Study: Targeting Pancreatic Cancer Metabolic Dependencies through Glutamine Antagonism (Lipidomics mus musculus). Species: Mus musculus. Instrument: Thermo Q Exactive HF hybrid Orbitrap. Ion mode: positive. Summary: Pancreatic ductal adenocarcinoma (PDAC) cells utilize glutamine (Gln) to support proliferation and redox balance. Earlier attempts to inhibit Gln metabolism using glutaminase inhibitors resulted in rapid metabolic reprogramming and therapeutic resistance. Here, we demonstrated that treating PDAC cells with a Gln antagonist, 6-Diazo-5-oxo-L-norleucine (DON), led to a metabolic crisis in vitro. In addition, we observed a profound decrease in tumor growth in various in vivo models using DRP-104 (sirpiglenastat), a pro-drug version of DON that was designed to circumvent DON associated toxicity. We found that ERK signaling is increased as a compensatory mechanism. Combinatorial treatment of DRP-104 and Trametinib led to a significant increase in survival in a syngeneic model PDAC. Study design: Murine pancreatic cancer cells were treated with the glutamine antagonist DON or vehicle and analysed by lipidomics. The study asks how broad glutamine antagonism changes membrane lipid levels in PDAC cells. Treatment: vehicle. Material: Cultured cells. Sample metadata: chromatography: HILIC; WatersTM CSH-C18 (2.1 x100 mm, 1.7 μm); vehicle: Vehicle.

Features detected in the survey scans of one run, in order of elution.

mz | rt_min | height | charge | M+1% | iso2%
389.373 | 18.09 | 2.5e4 | - | - | -
766.729 | 18.09 | 2.4e4 | - | - | -
852.701 | 18.09 | 1.8e4 | - | - | -
414.231 | 18.09 | 1.7e4 | - | - | -
362.899 | 18.09 | 1.7e4 | - | - | -
666.688 | 18.09 | 1.4e4 | - | - | -
1717.525 | 18.12 | 1.4e5 | 1 | 135 | 99
905.756 | 18.12 | 1.2e5 | 1 | 68 | -
970.879 | 18.12 | 8.9e4 | 1 | 59 | -
1716.525 | 18.12 | 7.9e4 | - | - | -
984.895 | 18.12 | 7.6e4 | - | - | -
936.858 | 18.12 | 4.7e4 | - | - | -
887.746 | 18.12 | 4.1e4 | 1 | 58 | -
428.249 | 18.12 | 3.6e4 | - | - | -
818.759 | 18.12 | 3.2e4 | - | - | -
855.654 | 18.12 | 2.3e4 | - | - | -
966.882 | 18.12 | 2.2e4 | - | - | -
576.975 | 18.12 | 1.9e4 | - | - | -
356.335 | 18.12 | 1.5e4 | - | - | -
923.817 | 18.14 | 1.4e5 | 1 | 76 | -
897.802 | 18.14 | 1.3e5 | 1 | 67 | -
937.855 | 18.14 | 1.0e5 | - | - | -
830.760 | 18.14 | 8.7e4 | 1 | 61 | -
871.787 | 18.14 | 5.4e4 | 1 | 72 | -
976.831 | 18.14 | 4.1e4 | 1 | 82 | -
894.791 | 18.14 | 3.7e4 | - | - | -
952.869 | 18.14 | 3.4e4 | 1 | 66 | -
861.731 | 18.14 | 2.6e4 | - | - | -
927.820 | 18.16 | 1.2e5 | - | - | -
991.844 | 18.16 | 5.2e4 | - | - | -
879.802 | 18.16 | 4.9e4 | - | - | -
931.772 | 18.16 | 3.1e4 | - | - | -
929.828 | 18.20 | 1.9e5 | 1 | 56 | 20
690.619 | 18.20 | 1.7e5 | - | - | -
369.351 | 18.20 | 1.6e5 | 1 | 26 | -
867.741 | 18.20 | 6.8e4 | 1 | 53 | -
695.574 | 18.20 | 6.6e4 | - | - | -
893.750 | 18.20 | 5.2e4 | 1 | 54 | -
1397.887 | 18.20 | 5.1e4 | 2 | 118 | -
926.817 | 18.23 | 1.9e5 | - | - | -
810.755 | 18.23 | 1.2e5 | 1 | 62 | 18
876.838 | 18.23 | 1.0e5 | 1 | 59 | 21
967.844 | 18.23 | 8.9e4 | 1 | 60 | -
811.715 | 18.23 | 8.6e4 | 1 | 59 | -
850.822 | 18.23 | 7.4e4 | 1 | 63 | -
890.853 | 18.23 | 7.4e4 | 1 | 74 | -
561.524 | 18.23 | 7.1e4 | 1 | 37 | -
906.791 | 18.23 | 5.5e4 | - | - | -
864.838 | 18.23 | 5.5e4 | 1 | 55 | -
785.700 | 18.23 | 4.5e4 | 1 | 74 | -
507.477 | 18.23 | 4.0e4 | - | - | -
789.733 | 18.23 | 3.4e4 | - | - | -
841.726 | 18.23 | 2.9e4 | - | - | -
533.493 | 18.23 | 2.1e4 | - | - | -
932.776 | 18.23 | 1.6e4 | - | - | -
535.509 | 18.25 | 1.3e5 | 1 | 38 | -
1791.545 | 18.25 | 1.0e5 | 1 | 113 | -
754.728 | 18.25 | 7.9e4 | - | - | -
509.493 | 18.25 | 5.8e4 | 1 | 36 | -
837.731 | 18.25 | 5.8e4 | 1 | 67 | -
902.853 | 18.25 | 4.9e4 | 1 | 68 | -
916.869 | 18.25 | 4.0e4 | 1 | 73 | -
978.842 | 18.25 | 2.2e4 | 1 | 83 | -
952.833 | 18.27 | 9.8e4 | 1 | 69 | 28
914.817 | 18.27 | 6.0e4 | - | - | -
896.807 | 18.27 | 4.1e4 | - | - | -
993.859 | 18.27 | 3.5e4 | 1 | 72 | -
955.844 | 18.27 | 3.3e4 | 1 | 51 | -
815.748 | 18.27 | 2.3e4 | - | - | -
897.701 | 18.27 | 1.8e4 | 1 | 64 | -
983.704 | 18.27 | 1.4e4 | - | - | -
395.836 | 18.27 | 1.4e4 | - | - | -
934.822 | 18.29 | 1.8e5 | 1 | 68 | -
975.849 | 18.29 | 1.1e5 | 1 | 69 | -
1435.895 | 18.29 | 4.5e4 | - | - | -
870.791 | 18.29 | 3.5e4 | - | - | -
844.776 | 18.29 | 2.1e4 | - | - | -
923.817 | 18.31 | 1.1e5 | - | - | -
899.818 | 18.31 | 9.6e4 | - | - | -
913.762 | 18.31 | 7.1e4 | 1 | 66 | -
940.833 | 18.31 | 2.0e4 | - | - | -
928.868 | 18.31 | 1.7e4 | - | - | -
882.791 | 18.33 | 1.8e5 | 1 | 62 | -
462.342 | 18.33 | 4.8e4 | - | - | -
887.747 | 18.33 | 3.6e4 | - | - | -
942.885 | 18.33 | 1.9e4 | - | - | -
491.414 | 18.33 | 1.8e4 | - | - | -
966.734 | 18.35 | 8.1e4 | 1 | 46 | -
603.535 | 18.35 | 7.6e4 | - | - | -
932.864 | 18.35 | 6.7e4 | - | - | -
992.751 | 18.35 | 6.2e4 | - | - | -
958.880 | 18.35 | 6.0e4 | - | - | -
490.337 | 18.35 | 5.7e4 | - | - | -
923.747 | 18.35 | 5.3e4 | - | - | -
897.731 | 18.35 | 4.9e4 | - | - | -
982.702 | 18.35 | 2.1e4 | - | - | -
395.311 | 18.35 | 1.6e4 | - | - | -
431.179 | 18.35 | 1.5e4 | - | - | -
602.980 | 18.35 | 1.5e4 | - | - | -
934.880 | 18.38 | 1.8e5 | 1 | 69 | -
855.741 | 18.38 | 1.8e5 | 1 | 62 | -
820.776 | 18.38 | 1.7e5 | - | - | -
645.558 | 18.38 | 1.5e5 | - | - | -
936.837 | 18.38 | 1.2e5 | 1 | 73 | 18
794.760 | 18.38 | 1.0e5 | 1 | 67 | -
846.791 | 18.38 | 9.2e4 | - | - | -
908.863 | 18.38 | 6.2e4 | - | - | -
894.849 | 18.38 | 6.0e4 | - | - | -
977.863 | 18.38 | 5.4e4 | - | - | -
998.911 | 18.38 | 3.1e4 | - | - | -
551.504 | 18.38 | 2.3e4 | - | - | -
529.392 | 18.38 | 1.6e4 | - | - | -
858.791 | 18.40 | 1.8e5 | 1 | 64 | -
969.859 | 18.40 | 1.2e5 | 1 | 74 | 25
671.574 | 18.40 | 9.2e4 | 1 | 53 | -
915.777 | 18.40 | 7.7e4 | 1 | 59 | -
900.822 | 18.40 | 6.6e4 | - | - | -
933.789 | 18.40 | 4.4e4 | 1 | 78 | -
981.904 | 18.40 | 2.9e4 | - | - | -
994.914 | 18.40 | 2.4e4 | - | - | -
1012.927 | 18.40 | 2.2e4 | - | - | -
925.833 | 18.42 | 1.9e5 | 1 | 65 | -
889.762 | 18.42 | 5.7e4 | 1 | 63 | -
966.888 | 18.42 | 4.1e4 | - | - | -
954.885 | 18.42 | 4.0e4 | - | - | -
907.832 | 18.42 | 3.8e4 | - | - | -
540.317 | 18.42 | 3.8e4 | - | - | -
968.900 | 18.42 | 3.5e4 | 1 | 58 | -
922.822 | 18.42 | 2.1e4 | - | - | -
472.275 | 18.42 | 1.4e4 | - | - | -
692.634 | 18.45 | 3.0e4 | - | - | -
863.747 | 18.45 | 2.8e4 | - | - | -
995.875 | 18.45 | 1.6e4 | 1 | 75 | -
1909.531 | 18.47 | 1.9e5 | - | - | -
1942.582 | 18.47 | 5.6e4 | - | - | -
954.849 | 18.47 | 5.3e4 | - | - | -
872.807 | 18.47 | 3.8e4 | - | - | -
921.788 | 18.47 | 2.0e4 | - | - | -
916.833 | 18.49 | 1.5e5 | - | - | -
864.802 | 18.49 | 1.5e5 | - | - | -
838.786 | 18.49 | 7.1e4 | 1 | 63 | 27
957.859 | 18.49 | 5.5e4 | 1 | 54 | -
895.773 | 18.49 | 3.1e4 | 1 | 69 | -
942.849 | 18.49 | 1.7e4 | - | - | -
561.524 | 18.51 | 1.1e5 | 1 | 44 | -
589.556 | 18.51 | 9.8e4 | 1 | 44 | -
817.765 | 18.51 | 7.9e4 | 1 | 69 | -
549.488 | 18.51 | 3.8e4 | - | - | -
924.724 | 18.51 | 2.7e4 | - | - | -
898.823 | 18.51 | 2.5e4 | - | - | -
443.305 | 18.51 | 1.4e4 | - | - | -
525.105 | 18.51 | 1.4e4 | - | - | -
782.760 | 18.53 | 1.8e5 | 1 | 66 | -
878.853 | 18.53 | 1.5e5 | 1 | 63 | -
813.731 | 18.53 | 1.4e5 | 1 | 56 | -
892.869 | 18.53 | 1.3e5 | 1 | 61 | -
823.787 | 18.53 | 1.1e5 | 1 | 59 | -
865.762 | 18.53 | 1.1e5 | 1 | 62 | 21
509.493 | 18.53 | 9.6e4 | - | - | -
944.900 | 18.53 | 8.1e4 | 1 | 63 | -
930.885 | 18.53 | 7.8e4 | 1 | 67 | -
791.749 | 18.53 | 6.2e4 | 1 | 59 | -
490.410 | 18.53 | 5.4e4 | - | - | -
575.504 | 18.53 | 2.7e4 | - | - | -
843.780 | 18.53 | 2.7e4 | 1 | 71 | -
978.837 | 18.53 | 2.5e4 | - | - | -
898.705 | 18.53 | 2.3e4 | - | - | -
897.702 | 18.53 | 1.9e4 | - | - | -
413.266 | 18.53 | 1.4e4 | - | - | -
924.838 | 18.53 | 1.4e4 | - | - | -
537.525 | 18.55 | 8.1e4 | 1 | 39 | -
534.327 | 18.55 | 2.1e4 | - | - | -
478.817 | 18.55 | 1.5e4 | - | - | -
1942.524 | 18.57 | 1.6e5 | - | - | -
1983.551 | 18.57 | 1.2e5 | 1 | 166 | -
936.838 | 18.57 | 1.1e5 | 1 | 67 | -
927.849 | 18.57 | 9.5e4 | - | - | -
977.865 | 18.57 | 5.4e4 | - | - | -
891.778 | 18.57 | 3.2e4 | 1 | 58 | -
502.316 | 18.57 | 2.4e4 | - | - | -
970.916 | 18.57 | 1.8e4 | - | - | -
686.449 | 18.59 | 1.4e4 | - | - | -
935.804 | 18.61 | 9.9e4 | 1 | 66 | -
1000.927 | 18.61 | 4.0e4 | 1 | 82 | -
1014.943 | 18.61 | 3.3e4 | 1 | 74 | -
458.420 | 18.61 | 3.2e4 | - | - | -
355.264 | 18.61 | 1.5e4 | - | - | -
912.838 | 18.63 | 1.6e5 | 1 | 64 | -
974.911 | 18.63 | 1.1e5 | 1 | 80 | 26
988.927 | 18.63 | 1.0e5 | 1 | 70 | -
883.773 | 18.63 | 9.8e4 | 1 | 64 | -
956.864 | 18.63 | 7.9e4 | - | - | -
874.823 | 18.63 | 7.8e4 | - | - | -
953.864 | 18.63 | 7.3e4 | 1 | 64 | -
962.911 | 18.63 | 4.9e4 | 1 | 71 | -
997.891 | 18.63 | 2.8e4 | 1 | 56 | -
917.793 | 18.63 | 2.5e4 | 1 | 71 | -
760.864 | 18.63 | 1.9e4 | - | - | -
958.874 | 18.63 | 1.8e4 | - | - | -
1025.752 | 18.63 | 1.4e4 | - | - | -
